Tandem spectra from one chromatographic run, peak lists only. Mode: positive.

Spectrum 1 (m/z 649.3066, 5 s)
m/z 83.050: 4 / 111.045: 9 / 155.070: 100 / 156.075: 16 / 159.175: 4 / 173.083: 21 / 217.110: 24 / 260.759: 4 / 359.143: 5 / 383.835: 4 / 625.239: 5 / 631.687: 5 / 649.313: 8

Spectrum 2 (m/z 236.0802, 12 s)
m/z 155.070: 18 / 163.030: 11 / 169.933: 15 / 173.083: 4 / 183.912: 23 / 185.930: 6 / 201.923: 23 / 203.938: 19 / 213.922: 100 / 214.089: 4 / 214.926: 6 / 219.933: 7 / 231.937: 17 / 236.080: 21

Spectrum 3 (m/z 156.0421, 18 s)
m/z 83.061: 4 / 93.045: 3 / 95.061: 6 / 110.071: 100 / 111.056: 2 / 111.075: 7 / 130.063: 10 / 156.042: 80

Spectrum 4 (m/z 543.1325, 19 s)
m/z 112.896: 52 / 114.895: 27 / 164.932: 16 / 180.904: 12 / 196.878: 26 / 201.934: 26 / 201.967: 10 / 212.851: 20 / 320.807: 10 / 338.818: 11 / 365.105: 37 / 366.108: 5 / 396.777: 7 / 543.131: 100

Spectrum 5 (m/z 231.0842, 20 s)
m/z 94.931: 3 / 96.922: 100 / 100.076: 13 / 106.951: 4 / 112.896: 23 / 114.093: 2 / 114.893: 19 / 130.086: 7 / 152.024: 12 / 164.930: 30 / 196.878: 23 / 203.037: 3 / 215.085: 7 / 231.088: 49

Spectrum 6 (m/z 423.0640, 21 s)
m/z 80.948: 42 / 82.945: 9 / 98.985: 2 / 112.896: 8 / 114.893: 4 / 164.930: 3 / 180.904: 11 / 185.960: 4 / 196.878: 14 / 201.937: 3 / 212.851: 6 / 267.045: 4 / 365.105: 100 / 366.108: 14

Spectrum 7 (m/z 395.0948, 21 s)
m/z 112.896: 35 / 114.895: 18 / 164.930: 22 / 174.898: 9 / 180.904: 100 / 196.878: 71 / 201.934: 25 / 212.852: 40 / 223.949: 11 / 239.923: 12 / 298.831: 10 / 304.833: 19 / 322.844: 18 / 395.095: 22

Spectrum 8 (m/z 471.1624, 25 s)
m/z 84.046: 2 / 91.926: 2 / 114.894: 2 / 130.050: 9 / 136.062: 11 / 148.061: 2 / 152.058: 2 / 172.955: 4 / 322.974: 2 / 348.075: 2 / 351.061: 3 / 365.105: 13 / 374.044: 2 / 471.162: 100

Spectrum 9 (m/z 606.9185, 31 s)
m/z 97.030: 5 / 136.062: 100 / 137.067: 4 / 152.058: 2 / 164.057: 13 / 231.078: 2 / 312.051: 3 / 330.854: 5 / 464.899: 4 / 560.917: 11 / 578.932: 2

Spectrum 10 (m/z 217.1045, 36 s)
m/z 111.044: 2 / 129.055: 1 / 155.072: 4 / 172.952: 1 / 173.081: 2 / 200.043: 1 / 217.104: 100

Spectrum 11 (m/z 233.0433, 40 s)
m/z 84.045: 3 / 85.029: 100 / 86.032: 8 / 111.044: 2 / 114.037: 3 / 136.048: 3 / 144.103: 2 / 171.065: 4 / 172.952: 4 / 173.081: 19 / 193.930: 6 / 210.948: 5 / 211.940: 7 / 233.042: 8

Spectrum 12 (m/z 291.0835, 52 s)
m/z 80.051: 13 / 84.913: 14 / 84.961: 12 / 97.030: 12 / 136.063: 4 / 161.094: 5 / 203.025: 4 / 250.882: 5 / 265.064: 5 / 266.048: 4 / 267.888: 12 / 268.891: 44 / 276.034: 12 / 291.085: 100

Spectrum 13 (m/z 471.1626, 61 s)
m/z 86.097: 2 / 88.810: 1 / 151.674: 2 / 471.163: 100

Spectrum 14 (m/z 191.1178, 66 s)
m/z 105.965: 3 / 107.961: 2 / 116.968: 8 / 133.067: 3 / 139.984: 11 / 144.068: 2 / 147.094: 14 / 149.071: 5 / 167.980: 16 / 168.981: 2 / 173.083: 2 / 175.050: 3 / 175.089: 3 / 191.121: 100

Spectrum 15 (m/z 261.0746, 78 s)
m/z 83.051: 15 / 98.985: 6 / 111.044: 25 / 129.056: 13 / 155.070: 100 / 156.076: 13 / 173.081: 31 / 173.998: 8 / 175.007: 6 / 217.029: 23 / 218.999: 6 / 235.042: 7 / 237.910: 8 / 261.074: 47

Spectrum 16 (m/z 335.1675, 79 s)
m/z 152.058: 1 / 214.062: 1 / 335.167: 100

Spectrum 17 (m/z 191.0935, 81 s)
m/z 83.050: 17 / 101.060: 51 / 105.964: 8 / 111.044: 48 / 116.966: 29 / 129.055: 31 / 133.065: 7 / 139.982: 38 / 149.071: 20 / 155.070: 43 / 167.977: 52 / 173.081: 100 / 174.087: 12 / 175.087: 7

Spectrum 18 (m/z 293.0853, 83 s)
m/z 86.098: 10 / 87.045: 4 / 114.057: 100 / 115.060: 6 / 125.108: 3 / 177.046: 3 / 183.015: 5 / 209.032: 4 / 221.073: 4 / 227.042: 2 / 247.089: 8 / 265.098: 3

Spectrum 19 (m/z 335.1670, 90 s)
m/z 82.906: 1 / 134.930: 1 / 148.089: 1 / 159.076: 1 / 195.030: 1 / 219.886: 1 / 229.832: 1 / 289.788: 1 / 335.167: 100

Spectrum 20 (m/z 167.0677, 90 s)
m/z 80.946: 4 / 84.960: 100 / 102.971: 28 / 105.964: 5 / 116.966: 54 / 120.981: 13 / 123.093: 4 / 126.093: 8 / 139.982: 41 / 143.999: 5 / 144.961: 11 / 149.073: 10 / 154.971: 4 / 167.069: 8

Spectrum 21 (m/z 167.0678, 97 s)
m/z 84.960: 100 / 102.970: 21 / 115.971: 5 / 116.966: 47 / 120.981: 11 / 123.093: 7 / 124.077: 6 / 126.091: 96 / 127.077: 8 / 139.052: 6 / 139.982: 36 / 144.963: 13 / 149.071: 10 / 167.068: 41

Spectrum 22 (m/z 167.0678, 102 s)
m/z 84.960: 64 / 102.972: 18 / 109.066: 4 / 116.966: 35 / 120.982: 10 / 122.060: 6 / 123.093: 16 / 124.077: 7 / 126.091: 100 / 127.075: 9 / 139.984: 27 / 144.961: 7 / 149.071: 13 / 167.070: 30

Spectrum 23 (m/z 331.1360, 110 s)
m/z 86.098: 1 / 87.045: 1 / 123.093: 1 / 124.077: 1 / 136.063: 1 / 149.061: 1 / 257.103: 2 / 261.133: 1 / 308.905: 1 / 331.136: 100

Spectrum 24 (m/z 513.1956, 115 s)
m/z 151.034: 20 / 173.018: 6 / 173.081: 2 / 253.054: 2 / 257.050: 11 / 257.099: 12 / 259.075: 3 / 279.081: 100 / 280.084: 13 / 385.097: 3

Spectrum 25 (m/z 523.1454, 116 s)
m/z 116.965: 2 / 160.992: 3 / 179.000: 25 / 271.026: 15 / 273.069: 6 / 288.028: 28 / 289.036: 100 / 290.039: 16 / 291.042: 6 / 291.079: 2 / 306.039: 6 / 307.044: 3

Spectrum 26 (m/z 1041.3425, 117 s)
m/z 279.081: 39 / 295.046: 29 / 313.056: 34 / 335.039: 65 / 423.092: 36 / 445.074: 22 / 463.086: 83 / 467.057: 19 / 551.138: 84 / 552.144: 21 / 573.120: 88 / 574.121: 22 / 701.166: 100 / 702.169: 32

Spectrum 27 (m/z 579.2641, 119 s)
m/z 214.058: 20 / 215.061: 2 / 301.127: 100 / 302.130: 17

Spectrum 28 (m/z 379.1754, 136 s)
m/z 86.098: 2 / 188.079: 3 / 207.056: 1 / 214.062: 2 / 336.148: 1 / 362.122: 4 / 363.131: 1 / 379.175: 100

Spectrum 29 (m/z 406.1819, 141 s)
m/z 145.019: 7 / 155.070: 20 / 163.030: 35 / 173.083: 8 / 181.041: 9 / 251.080: 100 / 255.058: 9 / 273.065: 31 / 317.096: 13 / 319.116: 41 / 320.120: 11 / 361.116: 63 / 362.125: 6 / 389.180: 18

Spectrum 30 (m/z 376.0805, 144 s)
m/z 124.046: 7 / 146.043: 10 / 155.046: 8 / 179.000: 14 / 214.070: 17 / 214.088: 6 / 236.058: 6 / 236.080: 100 / 237.082: 7 / 266.044: 18 / 271.026: 10 / 288.029: 9 / 289.036: 11 / 376.081: 16

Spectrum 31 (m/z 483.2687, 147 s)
m/z 83.086: 20 / 121.076: 2 / 123.092: 2 / 149.071: 13 / 167.081: 100 / 168.085: 10 / 193.097: 3 / 249.159: 13 / 250.163: 2

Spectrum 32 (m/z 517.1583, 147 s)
m/z 229.038: 2 / 273.064: 3 / 301.059: 100 / 302.062: 14 / 319.069: 31 / 320.073: 5

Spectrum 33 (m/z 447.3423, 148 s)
m/z 89.061: 4 / 103.077: 3 / 110.073: 2 / 149.073: 4 / 151.088: 5 / 155.072: 3 / 182.190: 31 / 229.041: 5 / 273.069: 4 / 301.027: 5 / 301.059: 100 / 319.070: 36

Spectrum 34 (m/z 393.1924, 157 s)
m/z 149.023: 3 / 150.027: 1 / 213.110: 2 / 257.110: 1 / 257.136: 10 / 258.139: 2 / 375.180: 2 / 393.191: 100

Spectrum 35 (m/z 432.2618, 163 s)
m/z 95.016: 7 / 103.076: 100 / 104.079: 6 / 111.044: 14 / 135.047: 11 / 147.047: 20 / 147.101: 28 / 155.070: 92 / 156.073: 6 / 173.081: 18 / 179.073: 10 / 191.073: 12 / 217.107: 14 / 389.180: 8

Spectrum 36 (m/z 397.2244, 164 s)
m/z 77.007: 3 / 87.045: 3 / 89.060: 4 / 95.016: 18 / 103.076: 100 / 104.080: 6 / 109.032: 9 / 121.032: 6 / 135.049: 9 / 145.070: 3 / 147.047: 19 / 147.102: 12 / 191.073: 6 / 257.138: 4

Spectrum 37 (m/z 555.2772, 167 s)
m/z 120.082: 1 / 193.100: 1 / 276.073: 1 / 276.198: 2 / 279.138: 1 / 555.277: 100

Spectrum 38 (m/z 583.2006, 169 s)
m/z 303.095: 100 / 304.098: 16

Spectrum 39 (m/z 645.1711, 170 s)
m/z 100.991: 3 / 119.002: 7 / 137.012: 3 / 145.017: 8 / 163.028: 67 / 164.031: 3 / 181.038: 16 / 191.022: 100 / 192.026: 6 / 209.033: 16 / 365.065: 99 / 366.068: 18 / 383.075: 18 / 384.079: 3

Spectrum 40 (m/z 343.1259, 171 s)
m/z 89.061: 17 / 103.076: 25 / 117.091: 17 / 123.093: 14 / 125.019: 15 / 147.102: 8 / 149.071: 13 / 169.045: 14 / 193.097: 11 / 219.076: 17 / 237.087: 24 / 238.094: 7 / 303.094: 41 / 343.126: 100

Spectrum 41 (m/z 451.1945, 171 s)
m/z 111.045: 12 / 155.070: 100 / 156.073: 19 / 173.081: 24 / 187.008: 14 / 193.100: 18 / 217.107: 18 / 219.080: 11 / 257.050: 14 / 293.137: 13 / 337.127: 38 / 363.143: 23 / 433.207: 65 / 434.210: 34

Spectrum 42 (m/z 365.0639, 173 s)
m/z 84.960: 7 / 89.060: 4 / 100.991: 7 / 119.002: 16 / 137.012: 8 / 145.017: 9 / 155.070: 5 / 163.028: 92 / 164.031: 6 / 181.038: 24 / 191.022: 100 / 192.026: 5 / 209.033: 18 / 365.065: 33

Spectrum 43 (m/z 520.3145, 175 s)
m/z 77.006: 3 / 89.060: 4 / 95.016: 11 / 103.076: 100 / 104.079: 5 / 121.032: 5 / 135.047: 4 / 145.068: 3 / 147.047: 36 / 147.101: 28 / 165.058: 4 / 179.073: 4 / 191.073: 18 / 235.099: 8

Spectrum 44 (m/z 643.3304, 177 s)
m/z 343.384: 1 / 643.329: 100

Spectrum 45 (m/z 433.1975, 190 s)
m/z 83.050: 7 / 101.060: 2 / 111.044: 15 / 127.075: 4 / 129.055: 5 / 155.070: 100 / 156.073: 11 / 173.081: 22 / 217.107: 15 / 218.110: 2 / 261.133: 2 / 375.198: 2 / 389.180: 8 / 390.183: 2

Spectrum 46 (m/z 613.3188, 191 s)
m/z 612.327: 5 / 613.319: 100

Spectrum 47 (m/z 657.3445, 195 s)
m/z 656.354: 2 / 657.239: 3 / 657.345: 100

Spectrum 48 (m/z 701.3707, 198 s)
m/z 700.410: 1 / 701.371: 100

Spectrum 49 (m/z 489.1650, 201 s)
m/z 145.017: 7 / 163.027: 27 / 181.038: 6 / 207.054: 5 / 251.080: 100 / 252.083: 10 / 255.053: 8 / 273.064: 39 / 274.067: 5 / 291.075: 9 / 317.090: 5 / 361.116: 36 / 362.120: 6 / 489.164: 84

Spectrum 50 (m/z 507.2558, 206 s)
m/z 506.256: 1 / 507.256: 100

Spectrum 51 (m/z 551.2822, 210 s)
m/z 282.122: 1 / 551.282: 100

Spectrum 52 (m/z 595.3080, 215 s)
m/z 594.309: 1 / 595.309: 100

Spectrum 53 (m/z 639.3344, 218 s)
m/z 638.335: 2 / 639.233: 4 / 639.335: 100

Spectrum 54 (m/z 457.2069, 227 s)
m/z 103.076: 8 / 123.092: 21 / 149.071: 100 / 150.074: 9 / 167.081: 21 / 175.050: 8 / 207.112: 17 / 233.092: 18 / 323.113: 11 / 341.124: 14 / 355.176: 9 / 399.166: 29 / 400.169: 9 / 457.204: 31

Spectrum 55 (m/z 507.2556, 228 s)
m/z 507.256: 100

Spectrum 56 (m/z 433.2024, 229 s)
m/z 83.050: 7 / 89.060: 6 / 103.076: 7 / 111.044: 19 / 129.055: 8 / 155.070: 100 / 156.073: 10 / 173.081: 25 / 217.107: 19 / 230.080: 7 / 233.053: 15 / 333.141: 11 / 389.180: 7 / 433.208: 23

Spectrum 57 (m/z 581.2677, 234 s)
m/z 111.044: 24 / 149.071: 13 / 155.070: 100 / 173.081: 24 / 175.050: 12 / 193.097: 22 / 213.102: 13 / 217.107: 16 / 231.112: 21 / 259.107: 78 / 260.111: 14 / 303.133: 16 / 495.277: 11 / 581.267: 17

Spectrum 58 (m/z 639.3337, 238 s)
m/z 155.072: 1 / 639.334: 100

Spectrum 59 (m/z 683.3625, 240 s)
m/z 155.070: 1 / 683.360: 100

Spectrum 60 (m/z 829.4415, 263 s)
m/z 83.050: 7 / 89.060: 30 / 111.044: 17 / 127.075: 5 / 133.086: 14 / 137.060: 8 / 155.070: 100 / 156.073: 9 / 173.081: 37 / 199.096: 6 / 217.107: 24 / 261.133: 12 / 389.180: 8 / 433.206: 6

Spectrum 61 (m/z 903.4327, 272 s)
m/z 111.044: 19 / 149.071: 17 / 155.070: 100 / 156.073: 9 / 173.081: 30 / 193.097: 22 / 213.102: 9 / 217.107: 37 / 231.112: 8 / 259.107: 34 / 261.133: 12 / 365.170: 20 / 433.206: 21 / 649.305: 10

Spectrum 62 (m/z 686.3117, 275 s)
m/z 111.044: 19 / 155.070: 100 / 156.073: 9 / 173.081: 42 / 217.107: 49 / 219.076: 69 / 220.079: 9 / 261.133: 19 / 281.113: 11 / 389.180: 24 / 433.206: 13 / 435.175: 9 / 669.286: 22 / 670.289: 10

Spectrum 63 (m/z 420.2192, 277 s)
m/z 83.050: 17 / 111.044: 54 / 112.048: 23 / 129.055: 28 / 155.070: 100 / 156.073: 63 / 157.075: 44 / 173.081: 72 / 174.084: 50 / 175.086: 45 / 217.107: 32 / 218.110: 32 / 219.112: 39 / 347.159: 26

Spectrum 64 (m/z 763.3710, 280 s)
m/z 89.061: 30 / 103.076: 19 / 111.046: 22 / 149.071: 24 / 155.070: 50 / 173.081: 31 / 187.096: 27 / 217.107: 58 / 219.076: 52 / 251.080: 66 / 273.064: 31 / 361.116: 56 / 471.153: 23 / 763.370: 100

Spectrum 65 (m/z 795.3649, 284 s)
m/z 83.050: 5 / 111.044: 19 / 129.055: 6 / 155.070: 100 / 156.074: 7 / 173.081: 56 / 174.084: 5 / 217.107: 41 / 218.110: 5 / 259.107: 5 / 389.180: 15 / 433.206: 23 / 434.210: 5 / 649.306: 5

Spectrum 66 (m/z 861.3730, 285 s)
m/z 111.044: 26 / 149.073: 34 / 155.070: 100 / 173.081: 34 / 175.050: 11 / 175.089: 12 / 193.097: 29 / 213.106: 10 / 217.107: 38 / 219.076: 43 / 259.107: 33 / 365.170: 25 / 433.207: 14 / 861.371: 60

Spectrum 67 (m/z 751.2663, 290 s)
m/z 89.061: 3 / 103.077: 3 / 133.087: 1 / 149.073: 2 / 155.072: 3 / 173.083: 1 / 217.110: 1 / 251.080: 6 / 273.064: 5 / 317.090: 3 / 361.117: 7 / 427.128: 2 / 471.152: 2 / 751.267: 100

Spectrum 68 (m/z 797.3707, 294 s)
m/z 111.044: 24 / 149.071: 10 / 155.070: 100 / 156.073: 9 / 173.081: 26 / 175.050: 8 / 193.097: 17 / 213.102: 9 / 217.107: 22 / 231.112: 19 / 259.107: 55 / 260.111: 9 / 303.133: 15 / 797.369: 9

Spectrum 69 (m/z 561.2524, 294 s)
m/z 83.050: 9 / 101.060: 5 / 111.044: 24 / 127.075: 5 / 129.055: 6 / 155.070: 100 / 156.073: 9 / 173.081: 99 / 174.084: 9 / 217.107: 32 / 218.110: 4 / 345.154: 4 / 389.180: 4 / 561.254: 10

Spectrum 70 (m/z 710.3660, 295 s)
m/z 83.050: 6 / 111.044: 14 / 129.055: 4 / 155.070: 100 / 156.073: 11 / 173.081: 28 / 217.107: 30 / 218.110: 4 / 261.133: 6 / 433.206: 4 / 649.306: 14 / 650.309: 8 / 693.332: 16 / 694.335: 7

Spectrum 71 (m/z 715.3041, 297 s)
m/z 111.044: 1 / 155.070: 6 / 156.073: 1 / 173.081: 2 / 174.086: 1 / 217.107: 2 / 218.110: 1 / 219.076: 2 / 220.079: 1 / 261.132: 1 / 344.136: 1 / 433.215: 1 / 434.211: 1 / 715.313: 100

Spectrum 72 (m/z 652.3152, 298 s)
m/z 83.050: 9 / 111.044: 20 / 112.047: 6 / 127.075: 5 / 155.070: 100 / 156.073: 45 / 157.075: 19 / 173.081: 22 / 174.084: 10 / 175.086: 6 / 217.107: 22 / 218.110: 14 / 219.112: 9 / 652.314: 7

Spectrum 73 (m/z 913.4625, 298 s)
m/z 83.050: 7 / 89.060: 15 / 111.044: 19 / 127.075: 5 / 133.086: 6 / 137.059: 6 / 155.070: 100 / 156.073: 8 / 173.081: 34 / 199.096: 5 / 217.107: 26 / 261.133: 9 / 389.180: 5 / 433.206: 6

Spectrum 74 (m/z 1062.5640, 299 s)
m/z 83.050: 7 / 89.060: 19 / 111.044: 18 / 127.075: 5 / 133.086: 10 / 137.060: 9 / 155.070: 100 / 156.073: 9 / 173.081: 37 / 199.096: 7 / 217.107: 26 / 261.133: 11 / 389.180: 6 / 433.206: 5

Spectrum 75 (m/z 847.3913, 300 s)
m/z 155.070: 3 / 156.076: 1 / 173.081: 1 / 200.237: 10 / 217.110: 1 / 847.392: 100

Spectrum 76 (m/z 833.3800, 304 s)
m/z 83.050: 11 / 101.060: 6 / 111.044: 47 / 127.075: 5 / 129.055: 16 / 155.070: 100 / 156.073: 9 / 173.081: 39 / 175.075: 5 / 217.107: 32 / 229.107: 12 / 389.180: 6 / 433.206: 9 / 833.377: 22

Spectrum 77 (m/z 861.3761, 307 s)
m/z 111.044: 22 / 149.071: 35 / 155.070: 100 / 156.073: 8 / 173.081: 25 / 175.086: 9 / 193.097: 29 / 217.107: 31 / 219.076: 42 / 241.097: 9 / 259.107: 28 / 303.133: 8 / 365.170: 25 / 433.206: 11

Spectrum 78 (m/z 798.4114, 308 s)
m/z 83.050: 5 / 111.044: 15 / 129.055: 5 / 137.060: 5 / 155.070: 100 / 156.073: 9 / 173.081: 31 / 217.107: 29 / 261.133: 13 / 389.180: 6 / 433.206: 14 / 649.307: 7 / 693.332: 12 / 694.334: 5

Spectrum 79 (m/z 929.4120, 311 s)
m/z 83.050: 6 / 111.044: 19 / 127.075: 4 / 155.070: 100 / 156.073: 8 / 173.081: 29 / 217.107: 34 / 219.076: 39 / 220.079: 5 / 261.133: 7 / 281.113: 5 / 389.180: 6 / 433.206: 14 / 649.306: 4

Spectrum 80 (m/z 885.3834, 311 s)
m/z 83.050: 7 / 89.060: 4 / 111.044: 17 / 127.075: 4 / 129.055: 5 / 155.070: 100 / 156.073: 8 / 173.081: 35 / 217.107: 34 / 219.076: 37 / 261.133: 8 / 263.102: 5 / 389.180: 9 / 433.206: 10

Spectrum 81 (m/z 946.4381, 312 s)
m/z 83.050: 5 / 111.044: 18 / 155.070: 100 / 156.073: 8 / 173.081: 30 / 217.107: 39 / 219.076: 45 / 220.079: 5 / 261.133: 9 / 281.113: 7 / 389.180: 5 / 433.206: 19 / 649.306: 8 / 929.411: 5

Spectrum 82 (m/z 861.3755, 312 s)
m/z 111.044: 25 / 149.071: 39 / 155.070: 100 / 173.081: 30 / 175.050: 8 / 175.086: 9 / 193.097: 31 / 213.102: 10 / 217.107: 39 / 219.076: 47 / 259.107: 38 / 323.113: 11 / 365.170: 24 / 433.206: 15

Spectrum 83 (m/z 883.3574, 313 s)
m/z 83.050: 5 / 111.044: 15 / 155.070: 85 / 173.081: 33 / 217.107: 32 / 219.076: 36 / 261.133: 9 / 263.102: 4 / 281.112: 4 / 389.179: 10 / 433.206: 11 / 435.174: 5 / 605.280: 6 / 883.357: 100

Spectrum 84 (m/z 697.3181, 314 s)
m/z 83.050: 6 / 111.044: 33 / 129.055: 13 / 155.070: 100 / 156.073: 8 / 173.081: 49 / 187.096: 16 / 193.061: 8 / 217.107: 53 / 219.076: 37 / 247.107: 10 / 261.133: 9 / 417.211: 12 / 433.206: 17

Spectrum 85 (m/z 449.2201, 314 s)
m/z 83.050: 8 / 111.044: 21 / 129.055: 8 / 155.070: 100 / 156.073: 20 / 173.081: 25 / 174.084: 5 / 217.107: 20 / 218.110: 6 / 268.263: 5 / 389.180: 7 / 433.206: 47 / 434.210: 26 / 435.212: 7

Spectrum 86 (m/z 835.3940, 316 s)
m/z 83.050: 7 / 111.044: 18 / 115.077: 3 / 127.075: 6 / 129.055: 7 / 143.070: 3 / 155.070: 100 / 156.073: 9 / 173.081: 8 / 187.096: 28 / 217.107: 7 / 219.076: 3 / 403.195: 7 / 835.397: 5

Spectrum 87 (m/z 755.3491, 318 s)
m/z 83.050: 4 / 111.044: 14 / 127.075: 4 / 155.070: 76 / 156.074: 7 / 173.081: 24 / 217.107: 33 / 218.111: 4 / 261.133: 11 / 389.182: 4 / 433.206: 20 / 434.210: 5 / 649.306: 7 / 755.345: 100

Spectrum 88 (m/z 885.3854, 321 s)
m/z 83.050: 6 / 111.044: 18 / 155.070: 100 / 156.073: 9 / 173.081: 34 / 217.107: 38 / 219.076: 47 / 220.079: 5 / 261.133: 10 / 281.113: 6 / 325.139: 6 / 389.180: 11 / 433.206: 11 / 435.175: 6

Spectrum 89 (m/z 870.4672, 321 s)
m/z 83.050: 7 / 89.060: 15 / 101.061: 6 / 111.044: 25 / 129.055: 12 / 133.087: 8 / 155.070: 100 / 156.076: 9 / 173.081: 60 / 174.084: 6 / 217.107: 31 / 227.128: 6 / 261.133: 11 / 389.180: 9

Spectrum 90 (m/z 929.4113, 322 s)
m/z 83.050: 6 / 111.044: 20 / 155.070: 100 / 156.073: 8 / 173.081: 29 / 217.107: 38 / 219.076: 47 / 220.079: 5 / 261.133: 9 / 281.113: 8 / 325.139: 7 / 389.180: 6 / 433.206: 19 / 649.305: 7

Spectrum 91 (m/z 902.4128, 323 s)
m/z 111.044: 16 / 155.070: 100 / 156.073: 9 / 173.081: 34 / 217.107: 40 / 219.076: 49 / 261.133: 12 / 281.113: 7 / 325.139: 7 / 389.180: 13 / 433.206: 15 / 435.174: 7 / 605.280: 7 / 885.384: 7

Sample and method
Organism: Homo sapiens
Instrument: Q Exactive
Study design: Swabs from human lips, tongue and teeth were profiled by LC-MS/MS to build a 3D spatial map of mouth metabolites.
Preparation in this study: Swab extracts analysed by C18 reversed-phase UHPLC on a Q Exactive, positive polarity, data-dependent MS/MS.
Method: C18 RP-UHPLC, Q Exactive, positive mode
Material: mouth swab
Study: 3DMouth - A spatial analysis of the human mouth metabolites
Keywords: Human, Swab, Mouth, Teeth
